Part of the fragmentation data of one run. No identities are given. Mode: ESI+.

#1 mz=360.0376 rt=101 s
	'116.107': 10
	'123.117': 3
	'216.124': 2
	'257.089': 6
	'360.038': 100

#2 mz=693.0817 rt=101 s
	'357.037': 100
	'358.040': 22
	'359.034': 92
	'360.038': 8

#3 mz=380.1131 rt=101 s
	'118.065': 3
	'130.065': 4
	'148.076': 3
	'172.075': 2
	'178.042': 3
	'190.086': 7
	'245.024': 5
	'257.024': 11
	'258.008': 3
	'269.024': 5
	'287.034': 75
	'288.037': 6
	'299.034': 100
	'300.037': 9
	'317.045': 36
	'318.048': 4
	'335.055': 13
	'380.112': 6

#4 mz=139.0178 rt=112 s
	'56.965': 11
	'80.945': 8
	'83.049': 5
	'92.049': 2
	'93.070': 4
	'97.065': 4
	'98.955': 5
	'111.044': 2
	'111.080': 2
	'114.971': 4
	'115.970': 11
	'116.966': 100
	'120.044': 76
	'121.028': 4
	'121.047': 16

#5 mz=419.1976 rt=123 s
	'90.976': 4
	'139.072': 2
	'148.061': 2
	'161.054': 4
	'193.080': 4
	'205.080': 70
	'237.107': 24
	'249.107': 100
	'250.110': 7
	'419.198': 22

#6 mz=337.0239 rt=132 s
	'55.935': 7
	'90.948': 2
	'97.065': 3
	'102.091': 6
	'121.028': 100
	'121.065': 2
	'122.032': 6
	'128.107': 3
	'139.072': 3
	'155.031': 9
	'211.976': 2
	'238.963': 5
	'244.885': 2
	'259.021': 2
	'289.031': 14
	'301.030': 13

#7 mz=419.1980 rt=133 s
	'161.054': 5
	'193.081': 6
	'205.080': 56
	'237.107': 18
	'249.107': 100
	'250.109': 5
	'419.198': 20

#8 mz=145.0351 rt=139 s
	'84.960': 22
	'97.007': 2
	'100.112': 11
	'102.970': 5
	'118.065': 5
	'120.981': 2
	'121.966': 19
	'122.019': 100
	'139.073': 2
	'145.035': 8

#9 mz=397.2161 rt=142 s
	'58.065': 3
	'67.054': 3
	'90.977': 4
	'115.006': 3
	'139.072': 51
	'141.088': 23
	'151.072': 78
	'153.088': 88
	'163.073': 5
	'164.951': 3
	'165.088': 100
	'171.099': 6
	'181.083': 34
	'183.098': 93
	'184.103': 3
	'193.084': 4
	'195.098': 83
	'212.809': 3
	'215.125': 6
	'227.125': 22
	'333.163': 64
	'334.166': 7

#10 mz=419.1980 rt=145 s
	'161.054': 5
	'193.081': 5
	'205.081': 43
	'237.106': 14
	'249.107': 100
	'250.110': 6
	'419.198': 19

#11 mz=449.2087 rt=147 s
	'173.054': 26
	'205.081': 61
	'217.080': 8
	'237.107': 21
	'249.107': 50
	'387.172': 100
	'388.172': 10
	'419.198': 19

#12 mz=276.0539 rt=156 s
	'80.948': 3
	'151.073': 4
	'153.055': 3
	'163.073': 3
	'174.004': 4
	'183.032': 3
	'201.043': 6
	'201.999': 3
	'209.048': 6
	'211.027': 3
	'227.059': 2
	'235.027': 9
	'253.038': 100
	'254.041': 5
	'271.049': 64
	'272.053': 3
	'276.055': 12

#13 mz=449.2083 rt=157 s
	'161.054': 13
	'173.054': 20
	'193.081': 4
	'205.081': 58
	'206.084': 3
	'217.081': 23
	'237.107': 20
	'249.107': 96
	'250.110': 6
	'253.038': 14
	'267.117': 7
	'271.048': 10
	'279.117': 55
	'280.120': 3
	'355.146': 4
	'387.172': 100
	'388.174': 10
	'419.198': 26
	'420.201': 3
	'431.100': 12
	'449.210': 10

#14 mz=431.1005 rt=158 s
	'183.033': 2
	'201.043': 4
	'209.048': 3
	'235.027': 7
	'253.038': 100
	'254.042': 6
	'271.049': 66
	'272.052': 4
	'276.054': 10
	'294.065': 3
	'431.100': 47

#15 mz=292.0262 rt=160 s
	'70.958': 4
	'72.937': 2
	'130.065': 12
	'131.068': 2
	'134.045': 2
	'142.979': 5
	'160.989': 3
	'168.994': 7
	'250.999': 4
	'257.080': 4
	'269.010': 100
	'270.013': 7
	'287.021': 33
	'288.024': 2
	'292.026': 19

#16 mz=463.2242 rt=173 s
	'205.081': 19
	'237.107': 14
	'249.107': 100
	'250.110': 5
	'463.224': 24

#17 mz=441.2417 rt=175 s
	'102.091': 2
	'116.107': 4
	'139.072': 6
	'151.072': 29
	'153.088': 47
	'163.072': 2
	'165.088': 65
	'177.088': 5
	'181.083': 13
	'183.099': 59
	'195.099': 100
	'196.100': 4
	'213.109': 3
	'215.124': 5
	'225.109': 4
	'227.125': 29
	'239.125': 4
	'241.140': 2
	'271.021': 2
	'333.165': 2
	'345.164': 28
	'377.190': 5
	'409.214': 9

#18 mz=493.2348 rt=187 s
	'72.081': 5
	'173.054': 10
	'205.080': 21
	'217.081': 8
	'237.106': 6
	'249.107': 100
	'250.110': 5
	'261.107': 11
	'267.117': 3
	'279.117': 26
	'281.133': 11
	'293.133': 4
	'399.171': 4
	'431.198': 56
	'432.200': 4
	'463.224': 28
	'464.230': 2
	'493.235': 10

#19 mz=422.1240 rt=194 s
	'113.059': 5
	'130.065': 4
	'148.076': 4
	'178.042': 4
	'221.048': 2
	'257.024': 14
	'263.058': 11
	'281.024': 3
	'299.034': 100
	'300.038': 9
	'359.055': 7
	'377.065': 5
	'422.125': 3

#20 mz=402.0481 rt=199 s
	'123.044': 3
	'144.081': 2
	'183.101': 3
	'299.100': 4
	'341.024': 100
	'342.027': 27
	'343.021': 18
	'402.048': 87

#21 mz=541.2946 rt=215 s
	'151.072': 21
	'163.072': 11
	'165.088': 39
	'177.088': 77
	'195.099': 48
	'207.099': 100
	'208.101': 4
	'227.125': 8
	'239.124': 12
	'253.140': 5
	'269.136': 6
	'271.150': 4
	'283.151': 67
	'284.154': 5
	'301.161': 22
	'302.110': 2
	'315.178': 7
	'501.091': 5

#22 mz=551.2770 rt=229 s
	'205.081': 15
	'237.107': 5
	'249.107': 31
	'261.107': 2
	'293.133': 26
	'325.159': 27
	'337.159': 100
	'338.162': 8
	'369.185': 17
	'519.250': 2
	'551.277': 52

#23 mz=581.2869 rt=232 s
	'99.044': 3
	'173.055': 6
	'205.081': 18
	'249.107': 56
	'250.109': 3
	'261.107': 50
	'262.110': 4
	'281.132': 2
	'293.133': 40
	'294.136': 2
	'297.221': 3
	'325.159': 15
	'337.159': 63
	'338.161': 5
	'367.168': 2
	'369.185': 23
	'519.250': 100
	'520.253': 15
	'551.277': 42
	'552.280': 5
	'581.282': 6

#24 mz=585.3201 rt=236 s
	'165.088': 81
	'166.090': 3
	'177.088': 24
	'195.099': 100
	'196.102': 4
	'207.099': 32
	'241.141': 3
	'253.141': 3
	'271.151': 8
	'283.151': 22
	'289.161': 6
	'301.161': 6
	'371.203': 2
	'377.213': 4

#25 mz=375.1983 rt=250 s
	'95.049': 2
	'95.085': 2
	'163.072': 100
	'164.077': 4
	'177.088': 26
	'207.099': 21
	'234.177': 2
	'237.109': 12
	'239.125': 13
	'247.107': 2
	'255.120': 3
	'261.147': 2
	'267.120': 32
	'285.130': 11
	'315.156': 6
	'335.050': 11
	'335.157': 3
	'347.043': 4
	'353.060': 2
	'357.167': 9

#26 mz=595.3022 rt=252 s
	'249.107': 34
	'337.159': 100
	'338.161': 8
	'369.185': 45
	'370.188': 4
	'595.302': 36

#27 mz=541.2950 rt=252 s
	'165.088': 14
	'177.088': 87
	'178.092': 3
	'195.099': 22
	'207.098': 100
	'208.102': 4
	'227.124': 4
	'253.140': 5
	'269.135': 5
	'283.151': 67
	'284.153': 5
	'301.161': 21
	'315.177': 5
	'379.245': 4
	'499.263': 2
	'501.281': 5
	'541.299': 11

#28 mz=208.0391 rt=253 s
	'55.054': 2
	'84.960': 100
	'93.070': 3
	'101.060': 3
	'102.970': 24
	'107.085': 2
	'108.044': 5
	'119.086': 2
	'120.081': 7
	'120.980': 11
	'121.101': 2
	'122.060': 2
	'123.044': 2
	'125.986': 23
	'133.101': 2
	'143.997': 61
	'147.117': 3
	'149.060': 3
	'149.096': 2
	'151.112': 3
	'157.992': 5
	'162.007': 9
	'162.091': 3
	'166.086': 3
	'167.013': 19
	'167.106': 2
	'167.977': 7
	'177.088': 12
	'180.102': 4
	'185.987': 8

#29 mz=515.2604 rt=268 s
	'81.070': 1
	'85.065': 1
	'95.085': 1
	'109.101': 1
	'151.073': 1
	'189.054': 1
	'199.133': 5
	'202.159': 1
	'257.044': 2
	'258.052': 2
	'259.060': 5
	'260.063': 1
	'295.084': 1
	'298.108': 1
	'313.096': 1
	'333.027': 3
	'362.076': 1
	'387.212': 2
	'389.229': 1
	'425.263': 1
	'439.247': 1
	'447.107': 1
	'457.256': 2
	'479.231': 1
	'496.274': 1
	'497.248': 36
	'498.252': 5
	'515.256': 100

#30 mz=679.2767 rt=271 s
	'179.106': 4
	'219.069': 2
	'237.079': 24
	'238.083': 2
	'247.166': 2
	'255.090': 13
	'259.059': 2
	'260.095': 5
	'319.153': 2
	'343.150': 4
	'359.115': 40
	'360.121': 4
	'377.126': 100
	'378.130': 9
	'387.213': 7
	'395.137': 5
	'400.142': 25
	'401.144': 3
	'499.162': 4
	'539.233': 4
	'679.276': 73

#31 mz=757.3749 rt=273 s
	'163.036': 2
	'203.104': 5
	'343.151': 21
	'344.154': 2
	'401.194': 4
	'437.215': 100
	'438.218': 17

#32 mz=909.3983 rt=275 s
	'401.194': 2
	'437.215': 100
	'438.218': 12
	'495.173': 13

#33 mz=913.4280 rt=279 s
	'437.215': 18
	'438.218': 8
	'439.230': 100
	'440.233': 17
	'497.187': 6

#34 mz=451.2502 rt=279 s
	'100.112': 11
	'109.101': 2
	'177.088': 100
	'178.092': 4
	'184.133': 4
	'193.119': 2
	'207.099': 97
	'208.102': 5
	'212.128': 5
	'223.130': 2
	'253.140': 15
	'269.135': 3
	'283.151': 56
	'284.154': 5
	'301.161': 13
	'329.193': 8
	'359.203': 4
	'377.213': 8

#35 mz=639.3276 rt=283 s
	'165.088': 5
	'177.088': 6
	'195.099': 3
	'207.099': 6
	'217.080': 2
	'249.107': 7
	'261.107': 4
	'263.122': 1
	'279.118': 1
	'281.133': 3
	'283.150': 1
	'293.133': 9
	'294.133': 1
	'305.132': 1
	'310.147': 2
	'325.159': 3
	'337.159': 20
	'338.164': 1
	'367.170': 1
	'369.185': 8
	'370.189': 1
	'381.184': 3
	'383.202': 1
	'413.211': 6
	'414.213': 1
	'502.222': 1
	'534.250': 3
	'575.276': 2
	'607.302': 4
	'639.328': 100

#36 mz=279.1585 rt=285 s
	'67.054': 29
	'81.070': 43
	'85.065': 13
	'91.054': 12
	'93.070': 17
	'95.085': 71
	'97.065': 22
	'105.070': 15
	'107.085': 25
	'109.101': 24
	'111.044': 16
	'117.070': 14
	'121.101': 12
	'123.080': 36
	'131.085': 16
	'133.101': 25
	'135.080': 35
	'145.101': 12
	'147.117': 16
	'149.023': 90
	'151.112': 14
	'157.101': 20
	'165.091': 100
	'166.094': 12
	'173.132': 14
	'175.112': 33
	'193.122': 14
	'201.128': 20
	'203.106': 15
	'219.058': 12
	'219.138': 14
	'233.151': 16
	'237.103': 27
	'243.137': 15
	'261.148': 82
	'279.155': 51

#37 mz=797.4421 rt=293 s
	'317.135': 42
	'318.139': 5
	'358.162': 2
	'484.276': 3
	'485.286': 43
	'486.291': 7
	'501.286': 2
	'502.284': 5
	'503.297': 100
	'504.300': 19
	'521.308': 2
	'544.325': 6

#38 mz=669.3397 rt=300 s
	'261.107': 16
	'261.181': 2
	'293.133': 10
	'325.159': 12
	'337.159': 100
	'338.161': 7
	'369.185': 32
	'370.189': 2
	'445.292': 6
	'507.292': 8
	'607.302': 61
	'608.304': 9
	'639.329': 8
	'669.344': 27

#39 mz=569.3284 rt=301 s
	'195.099': 4
	'273.130': 3
	'353.193': 28
	'354.195': 2
	'407.276': 6
	'439.229': 2
	'465.256': 5
	'483.272': 6
	'509.308': 100
	'510.311': 12
	'525.283': 4
	'529.281': 2
	'551.331': 2
	'569.334': 88

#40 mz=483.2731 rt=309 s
	'67.054': 6
	'69.070': 5
	'81.070': 6
	'85.065': 18
	'93.070': 6
	'95.086': 5
	'107.085': 5
	'109.101': 4
	'111.080': 6
	'113.060': 10
	'119.085': 4
	'121.101': 4
	'129.091': 5
	'161.059': 6
	'173.096': 6
	'191.070': 5
	'207.116': 4
	'208.124': 12
	'209.132': 9
	'221.132': 26
	'235.148': 7
	'251.143': 8
	'253.159': 6
	'263.143': 27
	'281.153': 41
	'282.157': 5
	'283.168': 4
	'293.188': 4
	'299.163': 6
	'309.184': 4
	'341.175': 6
	'387.231': 4
	'405.242': 7
	'423.250': 6
	'465.259': 7
	'483.269': 100

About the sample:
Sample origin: Alternaria
Acquired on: Q Exactive
Sample: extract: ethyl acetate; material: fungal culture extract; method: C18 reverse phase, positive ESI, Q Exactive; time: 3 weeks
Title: Chemical and Genetic Fungal Diversity
